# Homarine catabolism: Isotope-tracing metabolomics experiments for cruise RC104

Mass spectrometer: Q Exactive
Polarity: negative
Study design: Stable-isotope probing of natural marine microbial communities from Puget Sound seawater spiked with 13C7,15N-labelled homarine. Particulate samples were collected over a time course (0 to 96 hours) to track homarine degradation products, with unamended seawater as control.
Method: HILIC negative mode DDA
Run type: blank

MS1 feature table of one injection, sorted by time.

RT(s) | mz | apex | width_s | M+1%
268 | 135.0664 | 1.4e4 | 16 | -
268 | 135.0551 | 1.3e4 | 17 | -
268 | 132.0191 | 1.2e4 | 68 | -
268 | 93.0445 | 1.1e4 | 16 | -
269 | 212.1319 | 3.6e4 | 10 | -
269 | 72.9918 | 2.3e4 | 27 | -
269 | 272.0183 | 1.7e4 | 61 | -
269 | 100.0027 | 1.6e4 | 32 | -
269 | 94.9851 | 1.5e4 | 21 | -
271 | 145.0508 | 6.8e4 | 16 | -
271 | 115.0387 | 5.2e4 | 53 | -
271 | 121.0507 | 4.7e4 | 13 | -
271 | 118.0397 | 3.4e4 | 12 | -
271 | 157.0509 | 3.4e4 | 9 | -
271 | 96.0553 | 2.6e4 | 29 | -
271 | 186.0776 | 2.3e4 | 13 | -
271 | 163.0614 | 2.3e4 | 17 | -
271 | 177.0772 | 1.7e4 | 12 | -
271 | 115.0055 | 1.5e4 | 30 | -
271 | 297.1526 | 1.3e4 | 25 | -
271 | 114.9350 | 1.1e4 | 12 | -
272 | 92.0240 | 7.8e4 | 16 | -
272 | 111.0550 | 3.5e4 | 30 | -
272 | 171.0665 | 3.1e4 | 13 | -
272 | 61.0136 | 1.2e4 | 21 | -
272 | 161.0454 | 1.1e4 | 28 | -
273 | 108.9951 | 2.5e4 | 25 | -
273 | 139.0058 | 1.6e4 | 26 | -
274 | 211.2792 | 5.4e4 | 7 | -
274 | 144.0555 | 1.7e4 | 17 | -
274 | 90.0084 | 1.7e4 | 18 | -
274 | 132.8666 | 1.5e4 | 39 | -
274 | 294.1788 | 1.4e4 | 40 | -
274 | 173.0823 | 1.4e4 | 9 | -
274 | 157.0104 | 1.1e4 | 15 | -
274 | 172.0619 | 1.0e4 | 13 | -
276 | 121.0282 | 3.0e4 | 45 | -
276 | 312.0108 | 1.5e4 | 12 | -
276 | 94.9733 | 1.3e4 | 35 | -
277 | 212.2363 | 3.6e4 | 8 | -
277 | 66.0084 | 1.9e4 | 28 | -
277 | 121.0394 | 1.1e4 | 20 | -
277 | 173.9565 | 1.1e4 | 9 | -
278 | 139.0025 | 1.4e4 | 43 | -
280 | 131.0350 | 1.8e4 | 7 | -
280 | 211.7861 | 1.4e4 | 14 | -
282 | 101.0342 | 1.1e4 | 32 | -
285 | 158.9552 | 1.6e4 | 46 | -
285 | 111.0186 | 1.5e4 | 71 | -
285 | 182.9303 | 1.4e4 | 29 | -
286 | 224.7896 | 1.4e4 | 32 | -
286 | 211.0663 | 1.4e4 | 16 | -
288 | 131.0702 | 1.1e4 | 40 | -
289 | 157.0509 | 1.9e4 | 19 | -
289 | 138.9403 | 1.4e4 | 72 | -
290 | 160.9532 | 1.5e4 | 36 | -
292 | 180.8391 | 2.4e4 | 27 | -
292 | 61.0030 | 2.0e4 | 105 | -
292 | 108.0553 | 1.6e4 | 12 | -
292 | 114.9342 | 1.4e4 | 10 | -
292 | 103.9976 | 1.4e4 | 20 | -
292 | 474.2851 | 1.3e4 | 36 | -
293 | 61.0166 | 7.5e4 | 12 | -
293 | 157.0107 | 1.5e4 | 11 | -
294 | 212.0172 | 3.2e4 | 26 | -
294 | 107.9328 | 1.6e4 | 69 | -
294 | 212.2381 | 1.4e4 | 20 | -
294 | 163.0753 | 1.2e4 | 23 | -
294 | 104.9267 | 1.1e4 | 20 | -
294 | 156.9953 | 1.1e4 | 12 | -
296 | 126.9037 | 3.8e4 | 17 | -
298 | 211.2784 | 4.9e4 | 22 | -
298 | 61.0361 | 3.6e4 | 24 | -
298 | 135.0346 | 1.4e4 | 15 | -
298 | 203.8613 | 1.1e4 | 12 | -
300 | 147.0664 | 3.1e4 | 19 | -
300 | 122.0347 | 2.6e4 | 14 | -
300 | 113.0343 | 1.3e4 | 28 | -
301 | 129.0180 | 6.2e4 | 33 | -
301 | 248.9727 | 3.5e4 | 19 | -
301 | 85.9983 | 1.1e4 | 27 | -
301 | 143.0702 | 1.1e4 | 12 | -
303 | 212.1308 | 3.3e4 | 20 | -
304 | 61.9837 | 2.2e4 | 35 | -
304 | 76.9900 | 1.0e4 | 33 | -
305 | 160.9103 | 2.2e4 | 74 | -
305 | 167.9516 | 2.1e4 | 63 | -
305 | 171.1017 | 1.7e4 | 16 | -
306 | 73.0281 | 7.7e4 | 40 | -
306 | 107.0431 | 3.6e4 | 8 | -
306 | 161.9125 | 1.9e4 | 19 | -
306 | 61.9780 | 1.7e4 | 40 | -
306 | 245.8944 | 1.5e4 | 12 | -
306 | 138.0660 | 1.5e4 | 23 | -
306 | 123.0187 | 1.2e4 | 12 | -
306 | 297.1526 | 1.0e4 | 39 | -
308 | 132.0554 | 6.4e4 | 7 | -
308 | 63.9912 | 6.0e4 | 46 | -
308 | 243.8988 | 3.4e4 | 20 | -
308 | 231.9428 | 2.0e4 | 24 | -
